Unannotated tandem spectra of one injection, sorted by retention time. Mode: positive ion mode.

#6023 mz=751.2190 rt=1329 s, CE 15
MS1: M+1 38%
84.899:402 / 90.119:252 / 105.103:339 / 110.014:282 / 145.943:291 / 156.980:268 / 159.056:307 / 180.944:331 / 206.980:228 / 234.147:346 / 244.821:307 / 255.231:441 / 268.246:291 / 282.101:331 / 301.870:291 / 307.031:260 / 313.803:276 / 332.331:291 / 375.742:465 / 399.846:244 / 405.274:252 / 431.323:409 / 435.489:496 / 438.033:417 / 486.253:228 / 513.027:268 / 544.934:276 / 568.276:276 / 585.409:307 / 601.956:1000 / 620.711:260 / 633.216:236 / 661.671:244 / 695.332:268 / 734.245:283 / 738.932:276

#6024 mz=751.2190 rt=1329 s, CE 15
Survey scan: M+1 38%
89.057:111 / 112.895:105 / 155.085:432 / 159.066:173 / 159.088:93 / 226.128:161 / 227.016:161 / 265.243:148 / 293.872:99 / 354.697:117 / 364.151:167 / 370.656:99 / 371.435:105 / 376.940:481 / 411.997:93 / 419.861:148 / 441.006:136 / 447.809:105 / 466.313:93 / 471.756:130 / 475.420:161 / 483.791:358 / 486.817:191 / 552.228:154 / 555.720:167 / 575.886:123 / 588.063:93 / 615.969:105 / 631.786:123 / 662.686:204 / 674.607:93 / 675.142:185 / 675.272:93 / 693.245:204 / 713.337:235 / 751.212:1000

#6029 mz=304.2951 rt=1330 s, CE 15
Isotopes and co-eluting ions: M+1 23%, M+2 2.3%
91.053:435 / 92.056:44 / 206.073:24 / 212.234:570 / 213.236:167 / 217.087:23 / 304.295:1000

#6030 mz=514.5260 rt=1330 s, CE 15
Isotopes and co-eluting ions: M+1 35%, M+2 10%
91.053:29 / 226.249:20 / 227.249:19 / 240.265:302 / 241.268:49 / 336.790:20 / 422.465:430 / 423.466:87 / 424.463:18 / 424.472:47 / 514.526:1000

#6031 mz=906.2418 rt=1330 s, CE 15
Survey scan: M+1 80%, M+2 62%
73.047:64 / 81.068:49 / 147.064:177 / 207.030:432 / 208.028:76 / 221.081:416 / 222.078:48 / 222.087:43 / 266.997:264 / 267.994:57 / 268.991:112 / 281.048:534 / 282.056:69 / 297.091:64 / 322.863:61 / 327.279:41 / 341.013:666 / 342.013:314 / 343.008:111 / 343.018:45 / 355.065:1000 / 356.065:197 / 357.069:155 / 415.041:59 / 429.083:437 / 430.087:350 / 431.079:213 / 474.997:42 / 489.056:41 / 868.815:47 / 906.244:348

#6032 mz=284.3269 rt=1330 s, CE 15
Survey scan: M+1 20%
106.071:33 / 116.930:35 / 120.082:62 / 134.941:50 / 145.101:37 / 148.111:24 / 157.963:81 / 162.966:43 / 163.067:52 / 187.970:33 / 201.136:41 / 202.210:44 / 202.963:33 / 204.981:33 / 212.868:22 / 230.095:47 / 239.235:37 / 240.233:22 / 256.166:30 / 266.999:24 / 267.179:30 / 267.992:74 / 284.327:1000

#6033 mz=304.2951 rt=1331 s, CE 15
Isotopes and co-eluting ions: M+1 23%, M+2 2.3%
91.054:349 / 212.233:453 / 212.238:263 / 213.236:54 / 213.243:25 / 250.965:22 / 304.296:1000

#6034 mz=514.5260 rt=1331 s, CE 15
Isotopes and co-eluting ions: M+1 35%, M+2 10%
240.265:208 / 241.266:39 / 254.092:26 / 347.145:24 / 422.464:326 / 423.467:71 / 423.481:14 / 424.465:15 / 514.526:1000

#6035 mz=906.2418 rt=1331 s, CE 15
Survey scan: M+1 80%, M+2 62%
73.046:60 / 147.063:254 / 207.029:296 / 208.029:67 / 221.082:471 / 221.093:71 / 222.082:56 / 225.040:85 / 232.160:73 / 266.995:118 / 281.046:524 / 282.042:84 / 283.043:65 / 341.013:719 / 342.009:84 / 342.019:82 / 343.008:76 / 343.018:53 / 355.065:1000 / 356.065:458 / 357.068:164 / 358.963:55 / 400.979:149 / 401.977:69 / 429.083:753 / 430.083:280 / 431.080:189 / 432.089:71 / 485.097:58 / 489.048:41 / 578.122:41 / 906.245:572

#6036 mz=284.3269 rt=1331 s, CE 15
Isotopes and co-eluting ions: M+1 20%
114.126:29 / 131.059:92 / 150.917:28 / 151.086:28 / 181.919:44 / 183.170:28 / 183.203:28 / 184.953:44 / 186.974:29 / 188.144:63 / 204.981:86 / 207.078:66 / 212.142:37 / 213.030:59 / 222.042:55 / 224.976:33 / 230.122:48 / 243.101:48 / 258.744:48 / 267.151:64 / 268.973:37 / 278.220:46 / 284.329:1000

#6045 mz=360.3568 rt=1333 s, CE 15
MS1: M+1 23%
91.053:170 / 92.056:22 / 268.296:491 / 269.298:139 / 360.356:1000

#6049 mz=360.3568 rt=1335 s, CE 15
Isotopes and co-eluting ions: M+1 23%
91.053:165 / 92.057:25 / 268.295:516 / 269.298:110 / 360.357:1000

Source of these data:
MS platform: Waters SYNAPT G2-S
